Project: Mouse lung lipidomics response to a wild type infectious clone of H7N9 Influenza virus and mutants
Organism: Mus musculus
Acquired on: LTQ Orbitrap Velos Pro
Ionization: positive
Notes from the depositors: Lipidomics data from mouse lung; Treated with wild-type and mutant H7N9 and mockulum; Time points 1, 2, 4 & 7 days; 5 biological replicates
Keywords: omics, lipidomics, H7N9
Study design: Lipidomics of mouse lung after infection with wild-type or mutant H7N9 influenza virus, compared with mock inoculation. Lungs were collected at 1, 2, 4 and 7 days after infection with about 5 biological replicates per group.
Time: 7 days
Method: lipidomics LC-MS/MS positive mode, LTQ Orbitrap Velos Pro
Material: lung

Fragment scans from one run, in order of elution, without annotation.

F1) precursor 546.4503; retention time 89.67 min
| m/z | rel. int. |
|---|---|
| 529.473 | 340 |
| 528.486 | 208 |
| 527.852 | 41 |
| 511.346 | 40 |
| 500.720 | 25 |
| 489.531 | 22 |
| 487.543 | 43 |
| 486.326 | 48 |
| 471.295 | 23 |
| 461.296 | 31 |
| 458.343 | 25 |
| 447.938 | 39 |
| 447.326 | 999 |
| 403.236 | 24 |
| 400.237 | 25 |
| 335.231 | 23 |

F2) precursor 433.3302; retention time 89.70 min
| m/z | rel. int. |
|---|---|
| 416.332 | 78 |
| 415.392 | 236 |
| 397.355 | 41 |
| 375.349 | 37 |
| 373.052 | 63 |
| 345.172 | 75 |
| 323.940 | 29 |
| 322.895 | 454 |
| 321.852 | 44 |
| 320.908 | 630 |
| 318.885 | 66 |
| 307.129 | 261 |
| 293.112 | 270 |
| 289.062 | 999 |
| 275.074 | 998 |
| 238.934 | 34 |
| 210.953 | 62 |
| 208.893 | 50 |
| 148.933 | 194 |
| 141.056 | 691 |
| 127.049 | 614 |
| 99.088 | 180 |

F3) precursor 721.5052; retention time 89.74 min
| m/z | rel. int. |
|---|---|
| 259.843 | 22 |
| 211.094 | 24 |
| 185.077 | 134 |
| 184.073 | 999 |
| 181.082 | 31 |
| 178.989 | 21 |
| 149.127 | 21 |
| 123.041 | 28 |

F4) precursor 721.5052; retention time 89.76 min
| m/z | rel. int. |
|---|---|
| 704.451 | 239 |
| 703.465 | 999 |
| 687.458 | 118 |
| 663.295 | 162 |
| 661.441 | 830 |
| 647.554 | 257 |
| 633.335 | 151 |
| 623.650 | 146 |
| 605.215 | 168 |
| 597.506 | 304 |
| 591.521 | 106 |
| 575.432 | 179 |
| 573.374 | 104 |
| 547.506 | 134 |
| 533.469 | 191 |
| 517.453 | 125 |
| 505.478 | 113 |
| 499.299 | 98 |
| 475.448 | 114 |
| 417.336 | 113 |
| 185.031 | 126 |
| 183.983 | 622 |

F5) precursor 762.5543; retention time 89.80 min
| m/z | rel. int. |
|---|---|
| 745.700 | 38 |
| 744.739 | 92 |
| 743.939 | 25 |
| 702.666 | 34 |
| 664.465 | 29 |
| 663.465 | 999 |
| 621.621 | 40 |
| 607.432 | 66 |
| 577.623 | 29 |
| 432.209 | 21 |
| 183.990 | 374 |

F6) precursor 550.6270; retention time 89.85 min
| m/z | rel. int. |
|---|---|
| 541.707 | 75 |
| 533.286 | 999 |
| 532.451 | 494 |
| 517.282 | 78 |
| 514.690 | 60 |
| 495.309 | 538 |
| 493.141 | 113 |
| 492.389 | 95 |
| 491.417 | 139 |
| 490.430 | 186 |
| 463.423 | 61 |
| 451.385 | 73 |
| 443.065 | 171 |
| 419.333 | 50 |
| 369.103 | 271 |
| 350.315 | 260 |
| 295.125 | 173 |
| 270.238 | 254 |
| 221.033 | 266 |

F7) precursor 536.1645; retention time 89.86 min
| m/z | rel. int. |
|---|---|
| 503.107 | 22 |
| 476.870 | 72 |
| 417.856 | 85 |
| 415.036 | 494 |
| 359.028 | 146 |
| 355.069 | 29 |
| 344.976 | 235 |
| 341.018 | 116 |
| 326.965 | 67 |
| 320.920 | 25 |
| 299.062 | 999 |
| 281.051 | 813 |
| 239.094 | 71 |
| 225.043 | 33 |
| 223.063 | 97 |
| 221.084 | 113 |
| 167.055 | 132 |
| 149.045 | 575 |
| 147.065 | 52 |
| 100.112 | 33 |

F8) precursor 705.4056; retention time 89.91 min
| m/z | rel. int. |
|---|---|
| 589.440 | 32 |
| 579.363 | 118 |
| 523.698 | 31 |
| 469.328 | 208 |
| 461.792 | 28 |
| 453.214 | 88 |
| 340.058 | 30 |
| 259.065 | 906 |
| 253.140 | 45 |
| 251.941 | 28 |
| 239.126 | 33 |
| 197.077 | 40 |
| 187.082 | 31 |
| 185.077 | 108 |
| 184.834 | 32 |
| 184.073 | 999 |
| 181.084 | 61 |
| 155.139 | 27 |
| 123.041 | 63 |
| 96.928 | 29 |
| 90.964 | 29 |

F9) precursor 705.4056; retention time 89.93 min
| m/z | rel. int. |
|---|---|
| 688.644 | 42 |
| 687.725 | 200 |
| 686.859 | 49 |
| 673.459 | 25 |
| 647.859 | 21 |
| 647.141 | 26 |
| 646.478 | 27 |
| 645.578 | 93 |
| 631.436 | 41 |
| 617.458 | 36 |
| 591.462 | 28 |
| 579.433 | 63 |
| 575.432 | 61 |
| 543.359 | 23 |
| 499.365 | 21 |
| 483.255 | 26 |
| 477.203 | 23 |
| 470.267 | 25 |
| 469.331 | 999 |
| 313.111 | 25 |
| 259.019 | 609 |
| 184.026 | 94 |

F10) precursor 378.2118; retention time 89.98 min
| m/z | rel. int. |
|---|---|
| 368.693 | 369 |
| 360.251 | 999 |
| 295.884 | 320 |
| 290.258 | 373 |
| 288.021 | 356 |
| 240.806 | 318 |
| 164.106 | 518 |
| 136.987 | 351 |
| 123.080 | 678 |
| 115.075 | 425 |
| 114.127 | 334 |
| 109.101 | 466 |
| 104.058 | 304 |
| 99.044 | 565 |
| 97.065 | 490 |
| 96.956 | 334 |
| 95.085 | 713 |
| 91.033 | 368 |

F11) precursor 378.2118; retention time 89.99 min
| m/z | rel. int. |
|---|---|
| 361.342 | 717 |
| 360.293 | 999 |
| 359.319 | 259 |
| 350.322 | 114 |
| 343.246 | 187 |
| 335.192 | 146 |
| 333.373 | 134 |
| 321.213 | 106 |
| 320.355 | 260 |
| 319.040 | 129 |
| 318.221 | 341 |
| 279.181 | 187 |
| 248.155 | 133 |
| 171.094 | 102 |
| 169.140 | 112 |
| 123.066 | 255 |
| 115.092 | 105 |
| 113.089 | 194 |
| 111.094 | 171 |
| 99.105 | 201 |
| 96.985 | 154 |
| 95.115 | 104 |

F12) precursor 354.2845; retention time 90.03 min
| m/z | rel. int. |
|---|---|
| 337.222 | 312 |
| 336.393 | 70 |
| 175.060 | 716 |
| 103.058 | 999 |

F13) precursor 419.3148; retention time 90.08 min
| m/z | rel. int. |
|---|---|
| 402.184 | 51 |
| 401.268 | 291 |
| 383.325 | 23 |
| 377.157 | 43 |
| 363.153 | 51 |
| 361.211 | 59 |
| 359.220 | 55 |
| 345.178 | 25 |
| 331.287 | 55 |
| 307.234 | 29 |
| 293.110 | 241 |
| 289.084 | 63 |
| 279.161 | 24 |
| 275.091 | 999 |
| 271.125 | 32 |
| 261.146 | 82 |
| 197.061 | 26 |
| 149.048 | 108 |
| 141.113 | 50 |
| 127.068 | 556 |
| 113.052 | 45 |
| 85.117 | 184 |

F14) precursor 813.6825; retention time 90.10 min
| m/z | rel. int. |
|---|---|
| 796.530 | 33 |
| 795.685 | 351 |
| 755.778 | 38 |
| 754.630 | 66 |
| 753.622 | 95 |
| 751.748 | 23 |
| 728.559 | 28 |
| 725.725 | 22 |
| 673.578 | 44 |
| 628.588 | 180 |
| 627.759 | 38 |
| 183.946 | 999 |
